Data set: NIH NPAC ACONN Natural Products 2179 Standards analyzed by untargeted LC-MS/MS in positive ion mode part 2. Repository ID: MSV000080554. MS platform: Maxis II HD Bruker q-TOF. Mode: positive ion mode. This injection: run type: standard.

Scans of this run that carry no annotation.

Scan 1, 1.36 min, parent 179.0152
101.0026	100
159.0066	76
140.0090	47
142.9752	39
134.9561	15
124.9654	13
143.9829	12
90.9467	11
152.9663	10
148.9988	10
110.0090	9
157.0094	9
156.9766	7
168.9607	6
72.9359	6
150.9398	6
97.0088	6
161.0038	5
130.0056	5
108.9919	5
174.9828	5
119.9925	4
105.9786	4

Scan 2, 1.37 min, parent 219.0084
159.0063	100
143.9824	34
140.9955	23
99.0055	14
161.9934	12
78.9978	10
168.9498	9
142.9738	9
158.9524	9
143.9653	8
152.9678	7
137.9449	6
107.9556	6
117.0154	6
141.0933	5
120.9504	5
134.9516	5
124.9844	4

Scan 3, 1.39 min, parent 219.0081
159.0054	100
143.9834	67
134.9537	17
97.0051	16
140.9979	12
152.9629	8
98.0035	7
79.0162	6
78.9963	6
219.0088	5
161.9594	5

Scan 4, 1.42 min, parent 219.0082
159.0070	100
143.9820	26
219.0091	19
158.9530	15
140.9983	9
99.0043	6
134.9529	6
138.9509	5
201.0023	5
106.0106	5
122.9836	4
152.9664	4

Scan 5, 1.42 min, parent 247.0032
159.0055	100
187.0011	78
168.9897	40
186.9265	39
140.9972	36
143.0103	36
171.9038	25
153.8935	17
143.9838	16
125.0011	14
97.0069	13
189.9124	10
168.9190	10
169.9921	5
188.0053	5
90.9000	5
144.0151	5

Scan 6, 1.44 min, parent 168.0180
108.0157	100
101.9974	89
99.9988	88
109.0066	54
138.0194	45
91.9850	33
100.9862	31
111.0023	30
101.0064	29
138.9886	22
79.0069	21
120.9828	18
73.9285	15
112.0136	15
110.9880	13
102.9689	11
110.0091	11
78.0135	8
151.9965	8
104.0133	8
92.9968	8
96.9996	8
134.9886	7
102.9985	7
87.0177	7
111.9985	7
120.0108	6
137.0171	6

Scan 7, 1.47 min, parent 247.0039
187.0019	100
159.0060	88
171.9041	55
143.0117	50
186.9271	50
168.9913	36
125.0005	31
143.9835	30
140.9976	27
153.8925	20
168.9138	18
125.9710	15
189.9138	12
177.0215	7
90.9041	6
161.9954	6
153.9692	5
131.0372	5
85.9443	5
157.0087	4

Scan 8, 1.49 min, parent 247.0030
159.0065	100
187.0008	63
186.9274	52
143.0121	42
124.9999	32
143.9833	24
168.9921	24
171.9029	22
153.8936	20
168.9181	14
90.9038	12
140.9957	11
78.9962	10
189.9140	10
125.9733	8
141.0190	7
166.9983	7
185.0034	7
127.9863	6
99.0011	5
160.0063	5
157.0120	5
108.9884	4

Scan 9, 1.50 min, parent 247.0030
159.0065	100
187.0011	62
143.9827	57
186.9269	47
168.9910	42
143.0113	37
171.9039	35
153.8917	31
168.9161	21
125.0006	18
140.9951	17
97.0070	16
189.9134	16
125.9759	12
90.9011	11
128.9187	8
157.0088	8
161.0043	7
185.0047	6
153.9689	6
191.9107	6
166.9921	6
126.9202	5
155.8844	5
159.0526	4

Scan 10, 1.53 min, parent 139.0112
97.0082	100
78.9965	28
118.0167	26
122.9683	15
100.9979	15
79.0189	13
86.9900	12
104.9578	10
97.9977	9
88.9934	9
130.9950	5
119.9564	5
87.9895	4
124.9811	4

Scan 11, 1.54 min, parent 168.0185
101.9984	100
108.0168	99
100.0005	96
109.0065	41
111.0022	39
101.0042	39
138.0181	36
102.9957	23
138.9887	19
110.0088	16
99.0107	16
91.9812	12
112.0024	11
117.0216	11
104.0157	11
79.0019	10
92.9961	9
88.0144	8
120.9807	8
84.9565	8
103.9759	8
117.9764	8
100.1268	7
98.0448	7
134.9572	7
95.0098	6
99.8938	6
100.9447	6

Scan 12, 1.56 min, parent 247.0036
159.0062	100
187.0002	70
171.9029	49
168.9904	49
186.9267	41
143.0104	41
168.9161	32
143.9825	26
140.9951	23
124.9991	19
90.9022	13
153.8946	13
189.9182	8
78.9967	6
99.0016	6
79.0190	5
204.9391	4
109.9854	4

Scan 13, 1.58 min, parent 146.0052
95.0092	100
86.9938	79
90.9477	75
134.9196	72
96.0001	68
104.0129	64
136.9162	33
72.9348	29
116.0061	21
76.9966	20
116.9106	18
70.9557	17
77.9808	16
94.9712	13
88.9657	12
100.0209	11
87.0174	11
125.0119	11
87.9949	10
96.9872	10
106.9996	10
124.9891	10
126.9667	10
85.9437	9
108.9605	9
85.9883	8
91.9556	8
86.0049	8

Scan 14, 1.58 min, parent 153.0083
97.0066	100
141.0153	53
101.0120	46
123.0071	35
78.9966	23
140.9801	20
110.0153	19
132.0113	15
141.9864	14
122.9703	13
108.9895	12
104.9936	12
79.0215	11
118.0184	10
88.9907	10
109.0095	10
142.9918	10
90.9725	10
125.0033	9
139.0009	8
115.0170	8
106.9807	7
105.9671	7
111.0221	6
76.9926	6
76.9286	5
121.9433	5
108.9701	5

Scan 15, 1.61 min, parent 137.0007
95.0086	100
95.9990	93
86.9919	60
104.0145	57
86.0015	29
97.0059	19
116.0031	18
87.9966	18
99.0077	13
76.9888	10
77.9865	10
70.0524	10
102.9525	9
100.9929	9
109.9890	7
120.9880	7
108.9922	7
125.0079	7
118.9450	6
108.0103	6
105.0151	6
91.0843	5
107.9881	5
100.9468	5
97.0458	5

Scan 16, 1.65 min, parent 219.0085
159.0056	100
143.9829	42
219.0091	11
143.9283	10
168.9449	9
158.9539	9
140.9971	8
140.0074	7
141.9865	7
145.9788	6
174.9904	5
179.0146	5
129.0059	4
72.9327	4
90.9497	4

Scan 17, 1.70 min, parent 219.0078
159.0070	100
143.9844	67
158.9543	44
140.9941	23
97.0062	20
158.9832	19
200.9922	18
219.0117	16
134.9480	12
125.9703	10
150.9517	10
110.9865	9
99.0032	8
205.0772	6
88.0028	6
178.9154	6
136.0628	6
157.9566	5
143.9306	5
152.9619	5
157.0132	5
203.9336	5
138.9777	5
176.9901	4

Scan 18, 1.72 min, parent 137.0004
95.0090	100
95.9980	69
86.9920	66
86.0027	44
77.9864	28
104.0132	27
96.9984	12
116.0044	10
78.9974	7
96.0204	6
99.0117	6
76.8913	6
120.9599	5
80.0126	5
108.9967	5
86.9688	4
87.9988	4
93.9982	4
95.9670	4

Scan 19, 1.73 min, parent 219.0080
159.0056	100
143.9830	26
140.9972	25
143.9276	6
79.0199	6
122.9909	5
200.9982	5
107.9637	5
110.9845	4
219.0067	4
98.9950	4
122.0973	4

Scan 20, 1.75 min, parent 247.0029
159.0058	100
187.0005	83
186.9282	75
171.9015	45
143.0120	41
143.9832	37
125.0020	36
168.9904	23
153.8922	23
168.9169	22
108.9114	15
90.9030	15
141.0162	14
177.0167	7
204.9353	7
126.9173	7
189.9146	7
173.8980	6
140.9954	5
210.0228	5
99.0055	5
160.9785	4

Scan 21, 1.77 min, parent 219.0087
159.0068	100
143.9829	44
219.0103	15
140.9923	14
158.9524	12
134.9582	9
160.0066	7
99.0030	6
147.9796	6
123.9767	5
120.9904	5
143.9294	5
143.9588	5

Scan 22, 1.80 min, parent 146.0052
86.9925	100
134.9206	89
95.0080	87
104.0150	83
90.9466	74
70.9569	50
116.0082	42
108.9550	39
95.9956	37
86.0009	33
136.9148	31
101.9434	31
107.9483	25
88.9693	25
135.9186	24
72.9354	22
116.9084	22
137.9222	21
131.0743	17
78.0307	17
136.9348	16
100.9420	16
78.9921	16
124.9323	15
72.9245	14
116.9842	13
134.8975	13
119.9339	13

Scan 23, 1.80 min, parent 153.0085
97.0076	100
78.9971	48
141.0155	38
140.9804	18
123.0095	17
110.0171	17
104.9940	16
88.9915	15
101.0131	15
118.0152	13
90.9799	12
109.0112	11
106.9918	8
79.0234	6
114.0090	5
122.9715	5
123.9790	5
132.0136	5
120.9599	4
106.9753	4
139.0027	4
120.9238	4
141.9879	4
108.9892	4

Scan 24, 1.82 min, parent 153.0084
97.0079	100
78.9947	26
140.9785	26
141.0148	24
110.0180	16
123.0081	15
101.0138	15
109.0124	15
104.9958	15
108.9884	9
118.0155	8
122.9693	7
141.9882	6
90.9762	6
124.0073	5
142.9942	5

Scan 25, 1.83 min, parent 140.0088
99.0022	100
124.9664	72
97.0087	61
110.0089	35
80.9912	21
96.9889	17
104.0126	17
107.8660	16
97.9961	16
118.9929	11
125.9772	10
91.9810	9
122.9791	8
117.0160	8
88.9955	7
78.9572	7
78.9908	7
124.9998	7
109.9758	6
126.9968	6
129.9681	4

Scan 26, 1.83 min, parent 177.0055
95.0083	100
104.0135	50
96.0043	34
86.0027	27
147.0063	26
116.0047	26
97.0042	15
105.0116	15
126.0086	15
117.0018	13
125.0099	12
108.9945	12
86.9944	9
106.9991	8
146.0082	8
117.9988	8
97.9985	6
77.9875	5
76.9979	5

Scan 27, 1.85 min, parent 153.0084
97.0063	100
140.9783	46
141.0148	33
78.9946	23
118.0160	23
110.0181	21
123.0069	17
109.0100	17
139.0007	11
90.9756	11
141.9872	10
79.0196	9
106.9754	9
101.0148	7
88.9953	6
108.9867	6
104.9566	6
95.0314	5
126.9983	5
143.0007	5
74.9375	4
122.9746	4

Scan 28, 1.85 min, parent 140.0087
97.0072	100
99.0020	82
124.9648	43
78.9972	26
80.9889	22
86.9933	15
125.9774	15
101.9960	14
92.9925	11
80.0278	11
119.0107	11
106.0132	10
107.9614	9
118.0174	9
109.0269	9
92.9735	9
115.0163	8
122.9470	7
96.9703	7
108.9985	7
120.9894	7
127.9733	7
110.0053	5
137.9534	4

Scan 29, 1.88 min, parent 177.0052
95.0088	100
104.0133	45
86.0030	34
96.0045	33
116.0052	29
86.9942	18
117.0017	17
117.9996	16
105.0120	12
97.0043	8
91.0535	8
147.0064	8
125.0104	8
126.0076	7
87.9950	6
97.9949	5
118.9504	5
108.9931	5
146.0063	5

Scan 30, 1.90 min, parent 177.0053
95.0086	100
104.0135	33
86.0031	31
96.0058	31
117.0025	21
116.0057	19
97.0025	15
86.9981	15
105.0111	14
125.0092	12
118.0012	12
87.9976	10
147.0064	8
126.0082	8
91.0531	8
76.9965	6
106.9985	6
108.9950	5
146.0072	5
107.9970	5

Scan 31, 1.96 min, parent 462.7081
165.1017	100
315.1341	46
235.1443	46
327.1229	37
193.0964	33
413.1350	28
370.1292	24
352.1190	22
309.1122	19
345.1338	15
137.1055	14
166.1046	14
395.1234	13
110.0957	10
186.0431	9
301.1053	9
204.0532	9
194.1014	8
341.1289	7
236.1480	7
371.1308	7
291.1015	7
138.0901	7
325.1060	6
114.0527	6
207.1494	6
328.1246	6
285.0761	5

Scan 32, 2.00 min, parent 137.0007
95.0080	100
95.9984	90
86.9925	62
104.0137	37
77.9882	34
86.0018	26
125.0118	14
80.0096	10
116.0044	8
116.9956	8
76.9978	6
87.9911	6
89.9902	6
106.9977	5
90.9513	5
87.0665	5
78.9854	5
92.0252	5
78.9968	4
120.0053	4
88.9884	4
93.9633	4

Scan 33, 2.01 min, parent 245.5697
157.0106	100
166.9942	67
185.0064	60
141.0161	51
159.0072	49
165.1008	41
97.0102	32
123.0051	28
134.9758	24
168.9171	23
171.9041	19
152.9892	18
186.9283	17
143.0093	17
125.9937	17
137.1091	16
140.9953	15
189.9168	14
125.0017	14
143.9804	14
184.9320	13
90.9031	10
139.0022	9
123.9785	8
78.9933	8
138.0928	7
153.8960	7
79.0191	7

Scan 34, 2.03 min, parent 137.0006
95.0085	100
95.9982	74
86.9920	64
104.0142	50
77.9858	28
86.0023	22
97.0024	12
78.0116	9
87.9930	9
92.0118	8
116.0062	7
87.9239	7
125.0099	7
87.0740	7
99.0061	6
87.0231	6
95.1331	5
81.9812	4
95.9754	4
76.9998	4
102.9511	4

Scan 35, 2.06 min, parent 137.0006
95.0083	100
86.9915	86
95.9968	69
104.0140	57
86.0047	35
77.9876	25
97.0048	15
77.0002	14
125.0089	8
101.9908	7
99.0065	6
116.0056	5

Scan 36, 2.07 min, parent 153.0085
97.0068	100
141.0168	54
118.0162	35
78.9963	33
140.9790	29
104.9938	21
101.0128	18
122.9736	18
139.0008	15
141.9842	15
123.0042	14
110.0194	13
90.9507	11
74.9295	10
88.9887	10
124.9964	7
90.9787	7
108.9903	6
108.1083	6
100.0032	6
91.9889	5
142.9929	4
79.0283	4
140.0132	4

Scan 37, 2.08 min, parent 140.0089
97.0071	100
99.0029	64
124.9651	57
122.9756	34
78.9955	31
86.9925	25
118.9913	15
80.9915	11
88.9939	11
110.0088	11
87.9847	11
125.9695	10
106.9883	10
102.9909	10
108.9670	10
95.9979	9
125.0031	8
90.9898	8
96.9657	6
111.9961	6

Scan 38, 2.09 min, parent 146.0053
95.0096	100
134.9203	49
104.0121	42
95.9986	35
72.9361	30
90.9488	24
108.9592	22
116.9089	20
124.9863	19
106.9240	17
71.9281	17
88.9666	16
125.9564	12
100.9417	11
70.9538	10
86.0050	10
132.9498	8
106.9053	8
106.9996	8
132.9229	8
136.9156	8
78.0102	8
116.9815	7
99.0050	7
117.9693	7
90.0394	7
122.9257	6
86.9911	6

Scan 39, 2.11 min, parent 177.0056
95.0084	100
104.0136	55
96.0047	42
116.0052	26
86.0032	26
105.0111	20
117.0040	19
117.9990	17
125.0102	17
86.9993	15
97.0040	12
87.9945	11
108.9953	11
126.0084	10
147.0027	9
146.0081	8
107.9997	7
78.9917	7
76.9962	6
109.9916	4

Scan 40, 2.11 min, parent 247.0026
159.0072	100
186.9258	53
187.0027	52
143.0119	40
171.9051	38
124.9990	30
153.8931	29
143.9832	29
168.9916	26
168.9160	24
90.9036	23
140.9961	18
189.9154	13
204.9386	11
125.9732	5
123.9855	4
99.0013	4

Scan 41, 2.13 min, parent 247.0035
159.0059	100
186.9272	71
187.0013	56
171.9048	49
143.9830	43
143.0112	38
168.9161	37
125.0015	31
153.8944	29
168.9897	26
189.9141	19
140.9964	16
108.9128	10
90.9034	9
126.9250	6
187.9982	5
160.0123	4

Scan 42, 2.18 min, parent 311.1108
139.0388	100
190.9633	39
172.9540	38
275.0901	28
127.0346	15
205.0882	15
208.9706	12
293.1061	10
179.0694	9
233.0833	9
111.0429	8
154.9425	8
137.0598	7
232.9512	7
174.0071	7
140.0434	6
213.0150	6
74.9320	6
153.0561	6
209.0771	6
108.0829	6
165.0547	5
188.9663	5
187.0712	5
180.0748	5
205.1283	5
192.9544	5
220.0783	4

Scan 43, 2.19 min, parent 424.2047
406.1971	100
424.2097	68
407.1946	22
220.1087	22
182.1296	20
304.1304	19
165.0985	17
286.1153	17
208.1057	15
192.1092	12
164.1199	12
166.0549	10
180.1092	9
264.0975	8
388.1842	7
84.0814	7
250.1100	7
234.1245	7
123.0150	6
206.1324	6
137.0707	6
178.0957	6
183.1275	6
233.0776	5
147.0960	5
221.0880	5
154.1302	5
152.0951	5

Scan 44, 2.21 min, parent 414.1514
173.0825	100
174.0878	18
215.9860	11
190.0841	11
202.0838	10
145.0876	8
175.0579	7
147.0688	7
396.1383	7
134.0596	6
172.0772	6
378.1318	6
101.9480	5
144.0796	5
148.0701	5
137.9710	5
337.1211	4

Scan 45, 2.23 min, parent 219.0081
159.0049	100
143.9823	46
158.9521	16
95.9006	8
144.9684	7
219.0076	6
200.9930	6
111.0002	6
109.0441	6
79.0759	5
99.0037	5
202.0002	4
137.9377	4

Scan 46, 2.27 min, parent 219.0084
159.0061	100
143.9809	34
140.9958	20
99.0057	12
143.9306	11
158.9248	11
142.9793	8
122.9866	8
145.9784	6
149.0251	6
159.9576	6
117.0165	5
152.9686	5
166.9477	5
97.0065	5
134.9555	5
162.0388	5
200.9981	4
80.9943	4
133.0608	4

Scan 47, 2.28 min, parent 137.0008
95.0079	100
95.9984	91
86.9915	85
104.0128	60
86.0016	37
116.0048	17
77.9846	12
76.9986	12
125.0103	9
87.9921	9
78.9924	8
108.0181	6
79.0268	6
119.9902	6
78.0110	5
116.1415	4
91.9131	4

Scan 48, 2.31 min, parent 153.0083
97.0067	100
140.9800	39
78.9947	34
123.0094	24
141.0187	17
101.0123	16
104.9936	15
108.9895	13
122.9680	13
110.0188	12
138.9985	10
109.0105	9
90.9472	7
124.9871	7
150.9687	7
141.9856	6
79.0238	6
104.9569	5
123.9722	5
74.9293	4

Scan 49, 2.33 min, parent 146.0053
95.0091	100
104.0136	57
90.9464	55
95.9979	44
86.9927	36
136.9138	31
134.9178	18
70.9589	14
86.0021	14
72.9351	14
135.9206	13
89.9037	12
108.0067	10
125.0169	10
108.9569	9
118.9270	9
116.9088	9
106.9293	9
71.9298	8
89.9372	8
106.9789	8
74.0123	7
116.0047	7
87.9000	7
88.9117	7
77.9889	6
100.9437	6
81.9904	5

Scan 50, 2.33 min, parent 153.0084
97.0069	100
78.9960	35
110.0182	29
141.0142	23
140.9799	19
141.9872	15
104.9938	15
79.0214	15
108.9896	11
106.9732	9
139.0016	9
132.0142	8
109.0116	8
101.0124	8
123.0063	8
90.9788	6
115.0180	6
122.9662	5
118.0128	5
88.9979	5
125.0007	5
93.9879	4
77.9549	4
124.9819	4

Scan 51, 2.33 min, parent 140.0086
97.0062	100
99.0038	97
78.9956	38
124.9667	35
90.9865	26
107.9977	17
127.9485	12
106.9929	12
118.9975	11
110.9191	11
110.0067	10
125.9688	10
127.9906	9
123.9511	9
124.9448	8
98.9831	7
125.0019	7
106.9604	7
